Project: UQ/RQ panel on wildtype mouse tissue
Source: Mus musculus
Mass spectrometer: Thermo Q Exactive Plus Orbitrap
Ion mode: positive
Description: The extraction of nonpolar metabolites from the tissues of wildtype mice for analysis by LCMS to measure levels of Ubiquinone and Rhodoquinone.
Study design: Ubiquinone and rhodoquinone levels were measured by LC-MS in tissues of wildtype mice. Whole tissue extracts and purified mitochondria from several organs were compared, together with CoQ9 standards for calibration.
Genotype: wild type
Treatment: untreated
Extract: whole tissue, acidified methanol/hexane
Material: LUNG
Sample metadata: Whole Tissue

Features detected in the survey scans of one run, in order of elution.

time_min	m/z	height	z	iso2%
6.54	723.468	2.9e4	-	-
6.54	705.500	2.9e4	-	-
6.54	745.518	2.6e4	-	-
6.54	783.579	2.6e4	-	-
6.54	815.541	2.6e4	-	-
6.54	640.341	2.5e4	-	-
6.55	924.776	4.8e4	-	-
6.55	926.679	4.3e4	-	-
6.55	821.602	2.5e4	-	-
6.56	807.563	2.9e4	-	-
6.57	877.749	4.0e4	-	-
6.58	866.711	6.2e4	-	-
6.58	925.661	6.0e4	-	-
6.58	837.581	4.4e4	-	-
6.58	737.473	3.0e4	-	-
6.58	813.619	3.0e4	-	-
6.58	811.568	2.5e4	-	-
6.59	621.434	6.1e4	-	-
6.59	627.599	2.4e4	-	-
6.60	839.716	3.5e4	-	-
6.60	624.592	2.8e4	-	-
6.60	786.606	2.7e4	-	-
6.60	689.484	2.4e4	-	-
6.61	639.337	6.0e4	-	-
6.61	887.692	5.2e4	-	-
6.61	679.451	4.2e4	-	-
6.61	950.651	3.9e4	-	-
6.61	932.672	3.5e4	-	-
6.61	631.531	3.3e4	-	-
6.61	924.636	3.3e4	-	-
6.61	644.378	3.2e4	-	-
6.61	786.593	3.1e4	-	-
6.61	753.482	3.1e4	-	-
6.61	675.495	2.8e4	-	-
6.61	809.538	2.6e4	-	-
6.61	771.603	2.5e4	-	-
6.61	851.567	2.5e4	-	-
6.61	810.544	2.4e4	-	-
6.61	782.582	2.4e4	-	-
6.62	664.625	3.9e4	-	-
6.62	965.686	3.0e4	-	-
6.62	970.735	2.8e4	-	-
6.62	636.589	2.6e4	-	-
6.62	658.509	2.5e4	-	-
6.62	694.635	2.4e4	1	-
6.63	736.546	6.3e4	-	-
6.64	671.461	2.9e4	-	-
6.64	674.498	2.4e4	-	-
6.65	648.476	3.1e4	-	-
6.65	682.642	3.0e4	1	-
6.65	843.595	2.4e4	1	-
6.66	751.497	2.7e4	-	-
6.66	948.748	2.5e4	-	-
6.67	811.584	2.3e4	-	-
6.68	647.462	4.8e4	-	-
6.70	621.443	6.0e4	-	-
6.70	929.739	4.5e4	-	-
6.70	813.629	3.9e4	-	-
6.70	600.474	2.5e4	-	-
6.70	624.597	2.3e4	-	-
6.72	973.748	3.9e4	-	-
6.72	916.685	3.2e4	-	-
6.72	903.617	2.3e4	-	-
6.73	709.504	6.2e4	-	-
6.73	880.617	5.9e4	-	-
6.73	889.656	5.8e4	-	-
6.73	639.352	5.6e4	-	-
6.73	861.630	5.2e4	-	-
6.73	677.467	5.1e4	-	-
6.73	855.650	5.1e4	1	-
6.73	928.699	4.7e4	-	-
6.73	757.571	4.4e4	-	-
6.73	839.666	4.2e4	-	-
6.73	969.695	3.6e4	-	-
6.73	787.600	3.5e4	-	-
6.73	821.588	3.3e4	-	-
6.73	877.593	3.2e4	-	-
6.73	789.538	3.1e4	-	-
6.73	830.631	3.0e4	1	-
6.73	812.632	3.0e4	-	-
6.73	737.481	3.0e4	-	-
6.73	829.618	3.0e4	-	-
6.73	657.511	2.8e4	-	-
6.73	605.619	2.8e4	-	-
6.73	705.509	2.8e4	-	-
6.73	965.723	2.8e4	-	-
6.73	849.603	2.8e4	-	-
6.73	957.704	2.6e4	-	-
6.73	815.534	2.5e4	-	-
6.73	719.476	2.5e4	-	-
6.73	700.409	2.4e4	-	-
6.73	695.457	2.4e4	-	-
6.73	646.456	2.3e4	-	-
6.73	659.515	2.3e4	-	-
6.73	689.493	2.3e4	-	-
6.73	831.625	2.3e4	-	-
6.74	676.447	2.7e4	-	-
6.74	926.800	2.7e4	-	-
6.76	953.727	5.0e4	-	-
6.77	963.714	4.5e4	1	-
6.77	845.623	4.1e4	-	-
6.77	602.518	4.0e4	-	-
6.77	858.656	4.0e4	-	-
6.77	675.487	3.2e4	-	-
6.78	930.712	2.7e4	-	-
6.79	902.835	5.7e4	-	-
6.79	899.715	5.3e4	-	-
6.79	602.513	4.0e4	-	-
6.79	651.444	2.6e4	-	-
6.79	688.391	2.3e4	-	-
6.80	965.702	2.7e4	-	-
6.81	881.635	5.0e4	-	-
6.81	836.569	4.8e4	-	-
6.81	851.586	2.7e4	-	-
6.81	705.500	2.5e4	-	-
6.81	818.592	2.4e4	-	-
6.81	888.742	2.3e4	-	-
6.83	837.243	3.6e4	-	-
6.83	644.494	2.9e4	-	-
6.83	691.485	2.3e4	-	-
6.83	809.545	2.3e4	-	-
6.84	666.466	2.7e4	-	-
6.84	755.556	2.3e4	-	-
6.85	818.450	6.1e4	-	-
6.85	854.172	5.9e4	-	-
6.85	639.336	5.9e4	-	-
6.85	931.663	5.5e4	-	-
6.85	855.173	5.4e4	1	-
6.85	953.704	4.4e4	-	-
6.85	995.669	2.9e4	-	-
6.85	644.369	2.8e4	-	-
6.85	703.506	2.6e4	-	-
6.86	924.744	5.1e4	-	-
6.86	950.666	3.4e4	-	-
6.86	789.547	2.4e4	-	-
6.88	639.352	4.7e4	-	-
6.88	675.494	3.4e4	-	-
6.88	969.689	3.1e4	-	-
6.88	818.614	2.8e4	-	-
6.88	822.774	2.7e4	-	-
6.88	605.610	2.7e4	-	-
6.89	661.444	2.9e4	1	-
6.89	822.752	2.3e4	1	-
6.90	839.652	4.2e4	-	-
6.90	753.488	3.0e4	-	-
6.90	723.469	2.8e4	-	-
6.90	805.581	2.5e4	-	-
6.91	811.579	2.9e4	-	-
6.93	788.605	2.6e4	-	-
6.94	950.668	3.5e4	-	-
6.94	809.551	2.9e4	-	-
6.96	931.677	4.1e4	-	-
6.96	916.696	3.0e4	-	-
6.97	677.475	3.9e4	-	-
6.97	829.605	2.9e4	-	-
6.98	973.762	5.2e4	1	59
6.98	616.592	3.7e4	-	-
6.98	743.418	3.2e4	-	-
6.98	965.701	2.9e4	-	-
6.98	924.646	2.7e4	-	-
6.99	899.715	4.9e4	-	-
6.99	957.800	3.2e4	-	-
6.99	900.800	3.0e4	-	-
7.02	948.761	5.6e4	-	-
7.02	880.613	4.4e4	-	-
7.02	675.506	3.6e4	-	-
7.02	786.597	2.8e4	-	-
7.02	854.724	2.3e4	-	-
7.02	844.685	2.3e4	-	-
7.03	941.729	5.8e4	-	-
7.03	811.579	2.7e4	-	-
7.03	648.471	2.6e4	-	-
7.03	862.607	2.6e4	-	-
7.04	949.659	5.7e4	-	-
7.04	842.694	4.6e4	-	-
7.04	645.450	3.9e4	-	-
7.04	955.730	3.1e4	-	-
7.04	786.606	3.0e4	-	-
7.04	721.484	2.8e4	-	-
7.04	924.631	2.7e4	-	-
7.04	851.569	2.7e4	-	-
7.04	994.675	2.4e4	-	-
7.06	813.621	4.7e4	-	-
7.06	817.592	4.1e4	-	-
7.06	798.670	2.7e4	-	-
7.06	959.712	2.7e4	-	-
7.06	880.756	2.5e4	-	-
7.06	771.607	2.4e4	-	-
7.06	674.491	2.4e4	-	-
7.07	889.656	5.5e4	-	-
7.07	929.697	5.0e4	1	-
7.07	807.547	3.2e4	-	-
7.07	829.623	3.1e4	-	-
7.07	733.555	2.4e4	-	-
7.08	861.630	5.4e4	-	-
7.08	902.683	3.9e4	-	-
7.08	950.659	3.8e4	-	-
7.08	993.669	3.4e4	1	93
7.08	954.715	3.0e4	1	-
7.08	903.615	3.0e4	-	-
